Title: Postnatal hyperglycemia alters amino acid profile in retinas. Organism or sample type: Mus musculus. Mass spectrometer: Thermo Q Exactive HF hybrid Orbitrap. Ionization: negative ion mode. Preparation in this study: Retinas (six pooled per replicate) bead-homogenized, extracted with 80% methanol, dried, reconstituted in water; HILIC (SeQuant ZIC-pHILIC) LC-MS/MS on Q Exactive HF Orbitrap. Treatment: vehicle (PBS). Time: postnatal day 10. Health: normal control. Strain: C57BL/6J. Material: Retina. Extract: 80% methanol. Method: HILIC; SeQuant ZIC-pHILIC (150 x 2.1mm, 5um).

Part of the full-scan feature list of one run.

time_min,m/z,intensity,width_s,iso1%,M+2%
3.40,204.0881,1.5e5,15,-,-
3.40,228.0884,1.2e5,13,-,-
3.40,106.0201,1.1e5,14,-,-
3.40,135.0439,1.0e5,25,-,-
3.40,112.6527,8.6e4,15,-,-
3.40,157.1317,7.4e4,17,-,-
3.40,107.0240,6.5e4,11,-,-
3.40,88.3862,5.5e4,15,-,-
3.40,228.9820,5.0e4,13,-,-
3.43,166.9563,1.4e5,124,-,-
3.43,279.3446,6.8e4,15,-,-
3.43,151.0389,5.6e4,8,-,-
3.43,334.8959,4.3e4,31,-,-
3.45,236.0922,4.0e4,8,-,-
3.47,172.9903,1.3e5,8,-,-
3.47,80.0105,1.2e5,22,-,-
3.47,202.0283,1.2e5,15,-,-
3.47,124.0003,6.6e4,13,-,-
3.47,176.9892,6.2e4,17,-,-
3.47,133.8883,4.3e4,5,-,-
3.47,222.0257,4.0e4,19,-,-
3.50,256.2358,4.5e4,11,-,-
3.50,272.0183,4.1e4,33,-,-
3.52,69.0050,1.4e5,6,-,-
3.52,131.0701,1.4e5,43,-,-
3.52,115.0752,8.3e4,115,-,-
3.52,143.1066,7.1e4,142,-,-
3.52,215.0091,5.6e4,70,-,-
3.52,145.9824,4.1e4,11,-,-
3.54,294.9032,6.8e4,129,-,-
3.54,220.0642,4.3e4,48,-,-
3.54,222.8479,3.6e4,9,-,-
3.57,190.0725,1.5e5,15,-,-
3.57,172.0618,1.5e5,11,-,-
3.57,216.0883,1.2e5,9,-,-
3.57,144.0556,1.2e5,8,-,-
3.57,187.0617,1.0e5,4,-,-
3.57,160.0617,9.4e4,6,-,-
3.57,162.0774,9.3e4,11,-,-
3.57,160.0506,9.2e4,7,-,-
3.57,200.0933,8.6e4,11,-,-
3.57,201.0774,8.3e4,4,-,-
3.57,174.0775,8.1e4,8,-,-
3.57,191.0929,7.5e4,11,-,-
3.57,173.0459,7.3e4,7,-,-
3.57,243.0994,7.3e4,7,-,-
3.57,164.0818,7.0e4,4,-,-
3.57,108.0555,6.8e4,64,-,-
3.57,116.9274,5.3e4,19,-,-
3.57,176.0818,5.1e4,7,-,-
3.57,158.0712,4.8e4,4,-,-
3.57,255.0995,4.5e4,4,-,-
3.57,146.0348,4.5e4,8,-,-
3.57,187.0727,4.4e4,4,-,-
3.57,200.0569,4.1e4,7,-,-
3.57,99.0188,3.9e4,83,-,-
3.57,169.0509,3.2e4,11,-,-
3.57,165.0546,3.2e4,19,-,-
3.57,164.0455,3.0e4,6,-,-
3.57,224.0935,2.7e4,11,-,-
3.57,215.0678,1.7e4,11,-,-
3.59,212.0934,5.0e4,63,-,-
3.59,229.0837,4.4e4,8,-,-
3.59,176.0567,3.2e4,16,-,-
3.59,179.0104,2.9e4,12,-,-
3.59,176.0931,2.2e4,7,-,-
3.59,199.0616,2.1e4,9,-,-
3.59,248.0956,1.8e4,29,-,-
3.59,244.1199,1.7e4,12,-,-
3.59,180.0325,1.6e4,8,-,-
3.61,160.0427,1.2e5,34,-,-
3.61,146.9648,2.5e4,32,-,-
3.63,284.2673,2.0e4,124,-,-
3.66,166.0159,1.8e4,5,-,-
3.68,112.9632,1.5e5,8,-,-
3.68,166.9774,2.8e4,7,-,-
3.68,91.0053,1.9e4,23,-,-
3.68,165.9402,1.6e4,12,-,-
3.70,92.0205,8.3e4,31,-,-
3.70,93.0177,4.7e4,214,-,-
3.70,91.0365,2.2e4,34,-,-
3.72,94.9960,1.7e4,16,-,-
3.75,246.9913,5.2e4,12,-,-
3.75,91.0050,2.1e4,10,-,-
3.82,172.9904,7.9e4,14,8,-
3.90,188.0929,2.5e4,11,-,-
3.93,106.0204,7.2e4,16,-,-
3.93,143.0352,2.6e4,27,-,-
3.93,107.0151,2.5e4,21,-,-
3.93,94.9627,1.5e4,22,-,-
3.95,183.0667,3.5e4,51,-,-
3.95,119.0351,2.2e4,15,-,-
3.95,92.0323,1.8e4,61,-,-
3.97,188.9854,2.4e4,11,-,-
3.97,380.0645,1.8e4,33,-,-
4.00,128.0163,4.9e4,37,-,-
4.00,135.0494,2.6e4,22,-,-
4.00,359.0777,2.3e4,27,-,-
4.02,106.0195,4.4e4,29,-,-
4.02,112.9621,2.6e4,10,-,-
4.04,98.9479,4.2e4,10,-,-
4.07,154.9975,3.1e4,15,-,-
4.09,119.0350,2.4e4,9,-,-
4.12,108.0321,2.8e4,61,-,-
4.12,152.0375,2.8e4,23,-,-
4.12,205.8318,1.6e4,22,-,-
4.14,296.0819,1.0e5,30,16,-
4.14,68.0130,7.5e4,56,-,-
4.14,127.0501,4.5e4,58,-,-
4.14,185.0824,4.0e4,27,-,-
4.14,112.9630,3.3e4,10,-,-
4.14,154.0611,2.0e4,61,-,-
4.14,180.0149,1.5e4,20,-,-
4.18,276.9313,2.0e4,173,-,-
4.25,107.0551,2.6e4,42,-,-
4.25,143.0351,2.1e4,12,-,-
4.25,133.9906,2.0e4,16,-,-
4.25,94.9961,1.8e4,39,-,-
4.27,106.0594,7.5e4,16,-,-
4.29,162.9018,5.9e4,13,-,-
4.29,164.8989,4.3e4,13,-,-
4.34,84.0273,1.9e4,60,-,-
4.36,126.0378,4.1e4,24,-,-
4.36,263.0646,3.7e4,26,-,-
4.36,121.0635,2.9e4,8,-,-
4.38,325.0650,2.6e4,21,-,-
4.45,106.0201,7.7e4,10,-,-
4.45,149.0266,3.1e4,31,-,-
4.45,107.0152,2.6e4,19,-,-
4.45,303.0571,2.1e4,26,-,-
4.45,285.0725,1.8e4,26,-,-
4.45,127.0388,1.5e4,53,-,-
4.46,81.0446,1.5e5,103,-,-
4.46,304.0783,1.2e5,28,9,-
4.46,198.0776,1.1e5,49,-,-
4.46,134.0712,1.1e5,64,9,-
4.46,95.0239,1.0e5,72,-,-
4.46,82.0286,9.2e4,61,-,-
4.46,96.0556,6.7e4,77,-,-
4.46,93.0083,4.2e4,63,-,-
4.46,185.0825,4.1e4,23,-,-
4.46,140.0454,3.7e4,33,-,-
4.46,191.0567,3.7e4,52,-,-
4.46,188.0932,2.6e4,23,-,-
4.46,122.0365,2.4e4,17,-,-
4.46,143.0352,2.3e4,14,-,-
4.46,320.8951,2.3e4,142,-,-
4.46,132.0385,1.9e4,23,-,-
4.46,115.0501,1.9e4,68,-,-
4.46,119.0351,1.8e4,27,-,-
4.46,222.8485,1.6e4,23,-,-
4.46,151.0695,1.6e4,49,-,-
4.46,122.0318,1.6e4,31,-,-
4.49,281.2483,3.4e4,189,-,-
4.49,121.0640,3.0e4,14,-,-
4.49,134.0586,2.4e4,61,-,-
4.51,277.0594,3.0e4,24,-,-
4.51,72.0079,2.8e4,27,-,-
4.51,80.0242,2.7e4,51,-,-
4.51,388.1184,2.0e4,19,-,-
4.53,111.0552,1.3e5,85,-,-
4.53,97.0396,8.6e4,80,-,-
4.53,100.0392,2.7e4,123,-,-
4.53,94.0287,2.2e4,96,-,-
4.53,114.0184,2.1e4,103,-,-
4.53,125.0708,2.0e4,50,-,-
4.53,158.0812,2.0e4,43,-,-
4.53,67.0289,1.8e4,14,-,-
4.53,114.0548,1.6e4,145,-,-
4.55,106.0599,6.5e4,19,-,-
4.55,107.0554,2.4e4,15,-,-
4.55,113.0064,2.1e4,17,-,-
4.65,103.9978,1.0e5,399,-,-
4.65,219.1747,6.6e4,502,-,-
4.65,198.9534,3.1e4,172,-,-
4.65,235.1697,2.0e4,100,-,-
4.70,147.0302,2.7e4,39,-,-
4.70,94.9959,1.8e4,21,-,-
4.72,73.0283,1.2e5,24,-,-
4.72,174.0220,2.2e4,32,-,-
4.74,176.0377,6.0e4,34,-,-
4.76,150.0341,2.5e4,32,-,-
4.78,210.0070,5.1e4,22,-,-
4.78,94.9627,1.8e4,42,-,-
4.78,126.0548,1.6e4,44,-,-
4.81,184.9670,6.0e4,174,-,-
4.81,248.0784,5.6e4,22,-,-
4.81,203.0488,4.7e4,35,-,-
4.81,306.1555,2.9e4,34,-,-
4.81,144.0655,2.1e4,34,-,-
4.81,168.0091,2.1e4,25,-,-
4.83,113.0344,6.7e4,25,-,-
4.85,237.0910,2.3e4,23,-,-
4.85,153.9804,1.9e4,15,-,-
4.87,244.1549,1.8e4,33,-,-
4.90,185.0822,3.8e4,8,-,-
4.94,107.0555,1.6e4,14,-,-
4.96,147.0665,1.3e5,4,-,-
4.96,106.0592,6.7e4,14,-,-
4.96,167.0565,4.1e4,184,-,-
4.96,106.0206,3.8e4,15,-,-
4.96,203.0930,3.1e4,56,-,-
4.96,185.0825,3.0e4,8,-,-
4.96,135.0300,2.6e4,9,-,-
4.96,119.0351,1.8e4,35,-,-
4.99,258.9207,2.2e4,150,-,-
5.03,146.0600,7.0e4,23,-,-
5.05,232.1184,3.9e4,33,-,-
5.05,168.9984,2.3e4,21,-,-
5.05,206.9491,1.9e4,111,-,-
5.08,151.0059,4.1e4,19,-,-
5.10,185.0824,2.8e4,19,-,-
5.12,111.0076,2.0e4,86,-,-
5.12,91.0052,1.6e4,89,-,-
5.17,93.0446,3.5e4,26,-,-
5.17,194.9390,2.9e4,127,-,-
5.17,224.0380,2.3e4,26,-,-
5.19,362.0663,4.7e4,14,17,-
5.19,244.9052,1.7e4,142,-,-
5.22,184.0618,3.4e4,10,-,-
5.24,85.0283,8.1e4,31,-,-
5.24,143.0351,1.9e4,34,-,-
5.24,119.0351,1.7e4,7,-,-
5.26,106.0205,4.3e4,4,-,-
5.26,135.0301,2.6e4,18,-,-
5.31,290.0627,1.1e5,22,9,-
5.31,249.0488,4.3e4,22,-,-
5.31,289.0415,3.0e4,19,-,-
5.31,311.0494,2.8e4,19,-,-
5.31,202.1075,1.8e4,32,-,-
5.31,455.1418,1.8e4,15,-,-
5.31,158.0270,1.6e4,24,-,-
5.33,263.0437,3.4e4,22,-,-
5.39,192.0326,3.3e4,36,-,-
5.39,212.0015,2.4e4,13,-,-
5.39,135.0300,1.6e4,7,-,-
5.41,210.0434,2.5e4,23,-,-
5.46,165.9776,3.3e4,14,-,-
5.46,114.0674,2.1e4,21,-,-
5.46,289.9925,1.7e4,16,-,-
5.48,110.9971,3.3e4,9,-,-
5.50,229.1438,3.8e4,29,-,-
5.50,271.9819,3.5e4,17,-,-
5.50,136.9902,2.5e4,15,-,-
5.50,355.0247,2.5e4,14,-,-
5.50,255.0883,1.6e4,24,-,-
5.53,147.0665,1.3e5,34,-,-
5.53,204.0657,1.0e5,19,12,-
5.53,206.0096,8.6e4,19,-,-
5.53,339.9827,7.5e4,18,10,12
5.53,106.0594,5.9e4,7,-,-
5.53,111.0398,5.8e4,15,-,-
5.53,249.9997,5.5e4,18,-,-
5.53,106.0203,4.7e4,11,-,-
5.53,311.9744,3.9e4,21,-,-
5.53,185.0823,3.3e4,12,-,-
5.53,167.0162,3.1e4,16,-,-
5.53,135.0300,2.6e4,8,-,-
5.53,107.0550,2.2e4,12,-,-
5.53,230.1391,2.1e4,24,-,-
5.53,107.0155,2.0e4,11,-,-
5.53,154.0862,1.9e4,159,-,-
5.53,188.0927,1.8e4,16,-,-
5.53,377.9463,1.8e4,19,-,-
5.53,227.1394,1.6e4,40,-,-
5.55,172.9934,7.2e4,16,-,-
5.55,195.0014,2.8e4,16,-,-
5.57,151.0113,1.6e5,16,-,-
5.57,132.8667,4.0e4,72,-,-
5.57,165.9786,3.8e4,11,-,-
5.57,252.0872,3.7e4,24,-,-
5.57,134.8635,2.2e4,55,-,-
5.57,300.0268,2.0e4,13,-,-
5.57,238.9656,1.7e4,16,-,-
5.59,203.8336,2.5e4,111,-,-
5.59,113.0230,2.3e4,19,-,-
5.59,250.9950,2.0e4,19,-,-
5.61,162.0219,1.1e5,23,7,-
5.61,292.1398,3.9e4,24,-,-
5.61,128.9406,2.1e4,13,-,-
5.64,222.0764,6.9e4,23,-,-
5.68,158.0462,3.9e4,7,-,-
5.70,90.0086,1.0e5,8,-,-
5.70,116.0242,5.2e4,8,-,-
5.70,106.0595,5.1e4,12,-,-
5.70,184.0620,4.9e4,8,-,-
5.70,187.0617,3.9e4,10,-,-
5.70,199.0729,3.0e4,8,-,-
5.70,185.0825,2.8e4,8,-,-
5.70,135.0301,2.7e4,10,-,-
5.70,143.0352,2.4e4,7,-,-
5.70,170.0462,2.0e4,5,-,-
5.70,187.1079,1.8e4,31,-,-
5.70,376.1223,1.6e4,27,-,-
5.73,173.9565,2.7e4,128,-,-
5.75,176.0377,2.4e4,22,-,-
5.77,220.0390,1.8e4,18,-,-
5.84,94.9965,1.7e4,15,-,-
5.86,216.9893,2.4e4,17,-,-
5.89,305.9773,9.7e4,22,-,-
5.89,287.0138,6.2e4,16,-,-
5.89,193.9860,5.4e4,20,-,-
5.89,259.9583,4.7e4,22,-,-
5.89,131.0702,3.1e4,33,-,-
5.89,232.9241,2.9e4,54,-,-
5.89,217.1186,2.1e4,31,-,-
5.89,202.1076,1.8e4,24,-,-
5.89,237.9761,1.6e4,20,-,-
5.91,153.9933,8.1e4,20,-,-
5.91,94.9625,2.1e4,19,-,-
5.94,136.0184,1.0e5,19,-,-
5.94,215.9941,4.1e4,22,-,-
5.94,106.0199,4.1e4,15,-,-
5.94,155.0451,3.2e4,24,-,-
5.96,105.0446,9.1e4,34,-,-
5.96,151.0059,2.5e4,20,-,-
5.96,106.0600,2.4e4,22,-,-
5.98,158.0462,3.6e4,27,-,-
5.98,222.0183,2.8e4,23,-,-
5.98,351.1230,1.6e4,16,-,-
6.00,187.0618,3.8e4,12,-,-
6.00,117.0194,3.6e4,12,-,-
6.00,174.0776,3.0e4,28,-,-
6.00,173.0459,2.3e4,15,-,-
6.00,188.0933,2.2e4,27,-,-
6.00,185.0823,2.1e4,15,-,-
6.00,373.1050,1.8e4,16,-,-
6.04,218.0438,3.1e4,13,-,-
6.04,116.0163,2.0e4,19,-,-
6.07,236.0921,1.7e4,21,-,-
6.09,437.2138,1.1e5,13,21,-
6.09,274.1116,1.0e5,29,15,-
6.09,189.0031,9.8e4,24,7,-
6.09,160.0063,8.3e4,17,-,-
6.09,262.0669,8.3e4,21,-,-
6.09,281.0987,6.9e4,17,10,-
6.09,71.0126,6.7e4,21,-,-
6.09,146.0811,4.6e4,21,-,-
6.09,195.0324,3.8e4,20,-,-
6.09,322.0767,2.4e4,23,-,-
6.09,210.9853,2.4e4,25,-,-
6.09,161.0080,2.3e4,24,-,-
6.09,223.0752,2.0e4,19,-,-
6.09,155.0008,1.8e4,16,-,-
6.09,267.0666,1.6e4,12,-,-
6.09,459.1959,1.6e4,16,-,-
6.09,231.9450,1.5e4,20,-,-
6.11,346.0494,3.3e4,21,-,-
6.11,368.0313,1.6e4,19,-,-
6.13,205.8318,2.3e4,105,-,-
6.13,219.0999,1.7e4,23,-,-
6.16,309.1123,1.1e5,23,13,-
6.16,218.0457,3.2e4,9,-,-
6.16,218.1621,3.0e4,14,-,-
6.16,196.1334,3.0e4,29,-,-
6.16,106.0200,2.8e4,13,-,-
6.16,343.1177,2.4e4,11,-,-
6.16,94.9625,2.2e4,30,-,-
6.16,126.0020,1.9e4,12,-,-
6.18,137.0345,8.3e4,21,-,-
6.18,392.0686,7.3e4,20,-,-
6.18,110.9568,7.3e4,15,-,-
6.18,188.0554,6.0e4,20,-,-
6.18,117.0545,4.5e4,29,-,-
6.18,197.0420,3.2e4,17,-,-
6.20,144.0290,2.4e4,17,-,-
6.22,218.1604,2.9e4,8,-,-
6.25,133.0508,1.3e5,7,-,-
6.25,106.0594,3.7e4,8,-,-
6.25,160.0619,3.4e4,36,-,-
6.25,269.0776,2.4e4,20,-,-
6.25,94.9959,2.3e4,42,-,-
6.25,215.1282,1.8e4,26,-,-
6.27,134.9719,2.5e4,54,-,-
6.29,401.0776,1.8e4,26,-,-
6.31,339.9828,3.3e4,9,-,-
6.31,301.0721,2.6e4,11,-,-
6.31,302.0645,2.4e4,9,-,-
6.31,251.0781,2.3e4,16,-,-
6.31,462.1729,1.7e4,33,-,-
6.31,334.8961,1.6e4,19,-,-
6.31,220.0050,1.6e4,7,-,-
6.33,148.0062,3.8e4,18,-,-
6.33,218.0078,3.6e4,11,-,-
6.33,258.9159,1.9e4,8,-,-
6.36,164.0567,1.0e5,19,9,-
6.36,187.9989,9.0e4,12,-,-
6.36,256.9189,4.0e4,11,-,-
6.36,203.0317,2.6e4,14,-,-
6.36,188.8966,2.1e4,11,-,-
6.36,293.9639,2.1e4,11,-,-
6.36,256.9701,2.0e4,12,-,-
6.36,82.9665,1.5e4,14,-,-
6.38,133.0508,1.3e5,8,-,-
6.38,147.0665,6.4e4,10,-,-
6.38,227.9917,3.8e4,12,-,-
6.38,190.0724,3.4e4,8,-,-
6.38,165.9790,1.9e4,18,-,-
6.38,173.0458,1.6e4,25,-,-
6.42,190.0170,1.2e5,19,-,-
